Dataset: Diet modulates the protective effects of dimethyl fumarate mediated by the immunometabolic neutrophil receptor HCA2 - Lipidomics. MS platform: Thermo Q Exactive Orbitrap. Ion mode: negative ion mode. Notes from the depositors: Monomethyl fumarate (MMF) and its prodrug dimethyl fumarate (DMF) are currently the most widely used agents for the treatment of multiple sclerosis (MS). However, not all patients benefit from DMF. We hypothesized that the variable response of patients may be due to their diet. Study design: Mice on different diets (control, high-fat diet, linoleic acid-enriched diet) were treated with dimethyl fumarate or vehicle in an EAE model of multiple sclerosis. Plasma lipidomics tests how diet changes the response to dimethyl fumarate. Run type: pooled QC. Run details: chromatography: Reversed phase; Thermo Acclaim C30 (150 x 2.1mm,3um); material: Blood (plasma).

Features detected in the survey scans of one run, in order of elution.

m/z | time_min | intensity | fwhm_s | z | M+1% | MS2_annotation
2341.6730 | 9.05 | 2.6e6 | 14 | 1 | 159 |
849.6118 | 9.05 | 1.8e6 | 14 | - | - |
1534.1031 | 9.05 | 8.6e5 | 21 | 1 | 67 |
802.5613 | 9.10 | 7.6e8 | 18 | 1 | 48 |
1560.1207 | 9.10 | 1.1e8 | 14 | 1 | 95 |
742.5395 | 9.10 | 1.1e8 | 18 | 1 | 46 |
2317.6717 | 9.10 | 2.1e7 | 10 | 1 | 142 |
870.5478 | 9.10 | 7.5e6 | 22 | 1 | 47 |
816.5757 | 9.10 | 6.7e6 | 18 | 1 | 55 | PC 34:2, C42H80NO8P [M+CH3COO]-
1628.1056 | 9.10 | 4.7e6 | 18 | 1 | 106 |
846.5860 | 9.10 | 2.8e6 | 18 | 1 | 54 |
2386.6609 | 9.10 | 2.7e6 | 14 | 1 | 62 |
743.4878 | 9.10 | 1.6e6 | 18 | 1 | 50 | C40H72O10P-
1574.1351 | 9.10 | 1.3e6 | 10 | 1 | 97 |
257.6369 | 9.10 | 1.1e6 | 10 | - | - |
859.5339 | 9.15 | 1.1e7 | 14 | 1 | 52 | PI 36:3, C45H81O13P [M-H]-
804.5217 | 9.15 | 7.0e6 | 17 | 1 | 52 |
798.5297 | 9.15 | 5.4e6 | 14 | 1 | 41 |
831.5372 | 9.15 | 3.3e6 | 10 | 1 | 29 |
688.4920 | 9.15 | 2.0e6 | 11 | - | - |
749.5812 | 9.15 | 1.6e6 | 18 | 1 | 48 | SM 34:0;O2, C39H81N2O6P [M+HCOO]-
819.5487 | 9.15 | 8.7e5 | 22 | 1 | 33 |
738.5087 | 9.22 | 5.1e7 | 11 | 1 | 45 | PE 36:4, C41H74NO8P [M-H]-
1586.1342 | 9.22 | 2.5e7 | 18 | 1 | 92 |
767.5584 | 9.22 | 1.0e7 | 11 | - | - |
909.5501 | 9.22 | 6.4e6 | 11 | 1 | 62 | PI 40:6, C49H83O13P [M-H]-
822.5292 | 9.22 | 5.4e6 | 15 | 1 | 50 |
885.5492 | 9.22 | 4.4e6 | 14 | 1 | 51 |
834.5645 | 9.22 | 1.0e6 | 18 | - | - |
828.5764 | 9.29 | 1.8e8 | 18 | 1 | 50 |
768.5557 | 9.29 | 2.1e7 | 18 | 1 | 46 | C43H80NO8P [M-H]-
1612.1492 | 9.29 | 8.2e6 | 18 | 1 | 99 |
2370.7053 | 9.29 | 3.1e6 | 18 | 1 | 86 |
1654.1243 | 9.29 | 2.9e6 | 18 | 1 | 101 |
806.4954 | 9.29 | 1.1e6 | 15 | - | - |
843.5951 | 9.29 | 9.5e5 | 18 | 1 | 28 |
2411.6723 | 9.29 | 8.9e5 | 22 | 1 | 144 |
896.5639 | 9.34 | 5.3e6 | 22 | 1 | 52 |
1680.1388 | 9.34 | 1.9e6 | 14 | 1 | 90 |
554.5153 | 9.34 | 1.6e6 | 11 | - | - |
1522.0840 | 9.34 | 1.3e6 | 14 | 1 | 90 |
600.5209 | 9.34 | 1.3e6 | 11 | - | - |
2437.6870 | 9.34 | 9.1e5 | 25 | 1 | 131 |
764.5238 | 9.41 | 1.7e7 | 14 | 1 | 48 |
835.5342 | 9.41 | 9.2e6 | 14 | 1 | 51 | PI 34:1, C43H81O13P [M-H]-
864.5762 | 9.41 | 2.4e6 | 14 | - | - |
964.5506 | 9.41 | 1.2e6 | 14 | 1 | 54 |
938.5369 | 9.41 | 1.0e6 | 18 | 1 | 49 |
832.5108 | 9.41 | 1.0e6 | 14 | - | - | C44H76NNaO10P-
1548.0997 | 9.41 | 9.1e5 | 14 | 1 | 87 |
780.5194 | 9.46 | 3.7e6 | 14 | 1 | 50 |
761.5825 | 9.46 | 9.6e5 | 14 | - | - |
1476.8578 | 9.46 | 8.4e5 | 14 | 1 | 94 |
1550.2078 | 9.53 | 3.9e6 | 10 | 1 | 89 |
865.5890 | 9.53 | 3.1e6 | 21 | 1 | 72 |
1555.1633 | 9.53 | 2.3e6 | 10 | 1 | 94 |
841.5796 | 9.53 | 2.1e6 | 14 | - | - |
806.5327 | 9.53 | 1.5e6 | 39 | 1 | 48 |
1649.1665 | 9.53 | 1.1e6 | 14 | 1 | 73 |
797.6052 | 9.58 | 1.2e8 | 14 | 1 | 46 |
852.5768 | 9.58 | 9.1e7 | 18 | 1 | 54 | PC 38:5, C46H82NO8P [M+HCOO]-
737.5837 | 9.58 | 1.7e7 | 14 | 1 | 44 |
714.5085 | 9.58 | 9.3e6 | 14 | 1 | 46 | PE 34:2, C39H74NO8P [M-H]-
792.5557 | 9.58 | 8.0e6 | 18 | 1 | 47 | C45H80NO8P [M-H]-
796.5993 | 9.58 | 7.0e6 | 14 | - | - |
1605.1795 | 9.58 | 4.4e6 | 14 | 1 | 87 |
1581.1799 | 9.58 | 3.2e6 | 18 | 1 | 98 |
836.5815 | 9.58 | 3.0e6 | 18 | 1 | 50 |
920.5641 | 9.58 | 2.2e6 | 21 | 1 | 54 |
1660.1533 | 9.58 | 1.8e6 | 21 | 1 | 91 |
811.6200 | 9.58 | 1.3e6 | 14 | 1 | 36 |
736.5774 | 9.58 | 1.1e6 | 14 | - | - |
2390.7497 | 9.58 | 8.4e5 | 11 | - | - |
885.5508 | 9.64 | 4.1e8 | 14 | 1 | 53 |
1772.1046 | 9.64 | 1.1e7 | 14 | 1 | 106 |
1638.1548 | 9.64 | 9.3e6 | 14 | 1 | 81 |
1669.1267 | 9.64 | 8.7e6 | 14 | 1 | 93 |
1693.1264 | 9.64 | 7.2e6 | 14 | 1 | 114 |
1636.1510 | 9.64 | 2.9e6 | 18 | 1 | 108 |
862.5974 | 9.64 | 1.5e6 | 17 | 1 | 60 | C49H85NO9P-
1794.0855 | 9.64 | 1.3e6 | 14 | 1 | 131 |
1643.1089 | 9.64 | 1.3e6 | 14 | 1 | 92 |
1706.1443 | 9.64 | 1.3e6 | 21 | 1 | 99 |
2421.7210 | 9.64 | 1.1e6 | 14 | 1 | 120 |
985.4736 | 9.64 | 1.1e6 | 14 | 1 | 50 |
2445.7222 | 9.64 | 9.8e5 | 14 | 1 | 150 |
2524.6959 | 9.64 | 9.1e5 | 14 | 1 | 133 |
2476.6885 | 9.64 | 8.4e5 | 14 | 1 | 149 |
1761.1129 | 9.64 | 8.4e5 | 17 | 1 | 129 |
953.5380 | 9.70 | 6.7e6 | 17 | 1 | 55 |
740.5244 | 9.70 | 6.5e6 | 17 | 1 | 47 | PE 36:3, C41H76NO8P [M-H]-
790.5620 | 9.70 | 4.9e6 | 17 | 1 | 51 |
1737.1131 | 9.70 | 1.1e6 | 17 | 1 | 96 |
1719.1437 | 9.70 | 1.1e6 | 17 | 1 | 114 |
854.5899 | 9.76 | 2.5e7 | 32 | - | - |
878.5929 | 9.76 | 1.7e7 | 21 | 1 | 52 | C48H84NO8P [M+HCOO]-
746.5140 | 9.76 | 8.6e6 | 14 | 1 | 51 |
810.5667 | 9.76 | 6.8e6 | 18 | 1 | 48 |
1021.5241 | 9.76 | 9.1e5 | 21 | 1 | 50 |
772.5302 | 9.82 | 2.4e6 | 14 | 1 | 45 |
946.5793 | 9.82 | 8.4e5 | 22 | 1 | 52 |
861.5511 | 9.87 | 3.8e7 | 17 | 1 | 51 | PI 36:2, C45H83O13P [M-H]-
840.5775 | 9.87 | 1.2e7 | 17 | 1 | 53 | PC 37:4, C45H82NO8P [M+HCOO]-
851.6300 | 9.87 | 6.8e6 | 17 | 1 | 50 |
780.5559 | 9.87 | 1.2e6 | 17 | 1 | 48 |
791.6075 | 9.87 | 1.0e6 | 17 | 1 | 40 |
1645.1229 | 9.87 | 8.9e5 | 28 | 1 | 93 |
908.5646 | 9.87 | 8.8e5 | 17 | 1 | 57 |
929.5389 | 9.93 | 2.7e6 | 14 | 1 | 49 |
810.5307 | 9.93 | 1.5e6 | 14 | 1 | 51 |
997.5257 | 9.93 | 8.6e5 | 14 | 1 | 55 |
709.5535 | 10.00 | 6.6e6 | 17 | 1 | 42 |
764.5253 | 10.05 | 5.0e6 | 13 | 1 | 47 | PE 38:5, C43H76NO8P [M-H]-
848.5462 | 10.05 | 1.4e6 | 16 | 1 | 56 |
786.5670 | 10.09 | 2.3e6 | 16 | 1 | 50 |
873.5511 | 10.09 | 9.1e5 | 16 | 1 | 46 | PI 37:3, C46H83O13P [M-H]-
812.5832 | 10.15 | 1.9e7 | 17 | 1 | 51 |
752.5611 | 10.15 | 2.3e6 | 17 | 1 | 46 |
884.5647 | 10.15 | 1.7e6 | 17 | - | - |
790.5401 | 10.15 | 1.3e6 | 17 | 1 | 45 | C45H78NO8P [M-H]-
816.5778 | 10.20 | 2.3e7 | 17 | 1 | 49 | PC 35:2, C43H82NO8P [M+HCOO]-
838.5977 | 10.20 | 1.6e7 | 14 | 1 | 51 |
722.5141 | 10.20 | 1.2e7 | 14 | 1 | 44 | C41H74NO7P [M-H]-
842.5921 | 10.20 | 2.9e6 | 18 | 1 | 51 | PC 37:3, C45H84NO8P [M+HCOO]-
756.5559 | 10.20 | 2.8e6 | 17 | 1 | 47 | C42H80NO8P [M-H]-
778.5784 | 10.20 | 1.4e6 | 10 | - | - |
906.5842 | 10.20 | 1.2e6 | 14 | 1 | 59 |
1600.1587 | 10.20 | 9.0e5 | 14 | 1 | 88 |
1622.1736 | 10.20 | 8.9e5 | 18 | 1 | 100 |
828.5774 | 10.26 | 6.8e7 | 18 | 1 | 49 |
473.3999 | 10.26 | 2.3e7 | 15 | 1 | 32 | C31H53O3-
768.5558 | 10.26 | 7.3e6 | 15 | 1 | 50 | C43H80NO8P [M-H]-
896.5641 | 10.26 | 5.0e6 | 15 | 1 | 46 |
519.4056 | 10.26 | 1.8e6 | 15 | - | - |
964.5519 | 10.26 | 1.8e6 | 15 | 1 | 47 |
922.5800 | 10.26 | 1.6e6 | 44 | 1 | 58 |
774.5312 | 10.26 | 1.3e6 | 18 | 1 | 38 |
1680.1410 | 10.26 | 1.2e6 | 22 | 1 | 91 |
855.5959 | 10.33 | 1.2e7 | 29 | 1 | 28 |
748.5299 | 10.33 | 3.7e6 | 31 | 1 | 48 | C43H76NO7P [M-H]-
1662.1688 | 10.33 | 2.9e6 | 14 | 1 | 109 |
795.5752 | 10.33 | 9.0e5 | 22 | - | - |
878.5930 | 10.40 | 1.2e8 | 15 | 1 | 55 | PC 40:6, C48H84NO8P [M+HCOO]-
946.5799 | 10.40 | 6.3e6 | 15 | 1 | 56 | C50H86NNaO12P-
819.5752 | 10.40 | 4.4e6 | 15 | 1 | 28 |
1712.1842 | 10.40 | 4.1e6 | 15 | - | - |
904.6077 | 10.40 | 2.0e6 | 18 | 1 | 61 |
1014.5678 | 10.40 | 1.6e6 | 15 | 1 | 56 |
1688.1839 | 10.40 | 1.5e6 | 15 | 1 | 99 |
892.6079 | 10.40 | 1.2e6 | 18 | 1 | 55 | PC 40:6, C48H84NO8P [M+CH3COO]-
778.5616 | 10.44 | 4.4e7 | 18 | 1 | 48 |
775.5984 | 10.44 | 1.2e7 | 14 | 1 | 46 | SM 36:1;O2, C41H83N2O6P [M+HCOO]-
887.5657 | 10.44 | 9.6e6 | 14 | 1 | 52 | PI 38:3, C47H85O13P [M-H]-
718.5400 | 10.44 | 7.3e6 | 18 | 1 | 43 |
788.5823 | 10.44 | 4.6e6 | 18 | 1 | 51 |
911.5661 | 10.44 | 3.8e6 | 14 | 1 | 60 | PI 40:5, C49H85O13P [M-H]-
715.5765 | 10.44 | 3.5e6 | 14 | 1 | 42 |
1452.8574 | 10.44 | 3.0e6 | 14 | 1 | 80 |
1612.1510 | 10.44 | 2.7e6 | 22 | 1 | 102 |
582.5107 | 10.44 | 2.4e6 | 14 | 1 | 43 |
846.5482 | 10.44 | 1.6e6 | 14 | - | - |
536.5051 | 10.44 | 9.7e5 | 14 | - | - |
824.5450 | 10.51 | 1.2e7 | 18 | 1 | 50 |
1638.1662 | 10.51 | 4.6e6 | 14 | 1 | 92 |
1538.1360 | 10.51 | 4.2e6 | 15 | 1 | 91 |
1706.1559 | 10.51 | 1.1e6 | 26 | 1 | 96 |
815.6002 | 10.51 | 1.0e6 | 18 | - | - |
1588.1505 | 10.51 | 9.8e5 | 18 | 1 | 86 |
1426.8418 | 10.57 | 2.3e6 | 15 | 1 | 78 |
698.5139 | 10.57 | 2.1e6 | 15 | 1 | 51 | C39H74NO7P [M-H]-
866.5905 | 10.57 | 1.1e6 | 19 | 1 | 43 |
1584.1193 | 10.57 | 9.5e5 | 18 | 1 | 89 |
804.5775 | 10.63 | 5.0e8 | 17 | 1 | 48 |
744.5558 | 10.63 | 7.0e7 | 17 | 1 | 45 |
1564.1525 | 10.63 | 5.5e7 | 15 | 1 | 94 |
872.5641 | 10.63 | 9.5e6 | 21 | 1 | 46 |
2323.7200 | 10.63 | 9.1e6 | 15 | 1 | 143 |
1632.1382 | 10.63 | 6.2e6 | 19 | 1 | 88 |
818.5934 | 10.63 | 4.4e6 | 17 | 1 | 53 |
2391.7074 | 10.63 | 2.0e6 | 15 | 1 | 136 |
848.6021 | 10.63 | 1.8e6 | 19 | 1 | 59 | C45H87NO11P-
724.5299 | 10.63 | 1.5e6 | 17 | 1 | 47 |
745.5036 | 10.63 | 1.1e6 | 17 | 1 | 38 |
1590.1671 | 10.70 | 1.0e7 | 13 | 1 | 92 |
2349.7346 | 10.70 | 2.4e6 | 13 | 1 | 137 |
940.5516 | 10.70 | 1.0e6 | 21 | - | - |
2418.7249 | 10.70 | 1.0e6 | 13 | 1 | 82 |
950.5069 | 10.70 | 9.2e5 | 17 | 1 | 51 |
1700.1278 | 10.70 | 8.6e5 | 15 | 1 | 108 |
830.5926 | 10.75 | 8.1e7 | 18 | 1 | 51 | PC 36:2, C44H84NO8P [M+HCOO]-
770.5711 | 10.75 | 8.8e6 | 18 | - | - |
898.5797 | 10.75 | 2.4e6 | 14 | 1 | 56 |
1658.1561 | 10.75 | 1.8e6 | 17 | 1 | 94 |
827.6283 | 10.75 | 1.5e6 | 14 | 1 | 54 | SM 40:3;O2, C45H87N2O6P [M+HCOO]-
844.6075 | 10.75 | 1.0e6 | 21 | - | - |
1614.1671 | 10.80 | 1.6e7 | 14 | 1 | 100 |
1478.8726 | 10.80 | 3.8e6 | 14 | 1 | 92 |
1682.1548 | 10.80 | 2.0e6 | 21 | 1 | 101 |
2373.7360 | 10.80 | 1.1e6 | 10 | 1 | 156 |
2399.7478 | 10.80 | 1.1e6 | 14 | 1 | 153 |
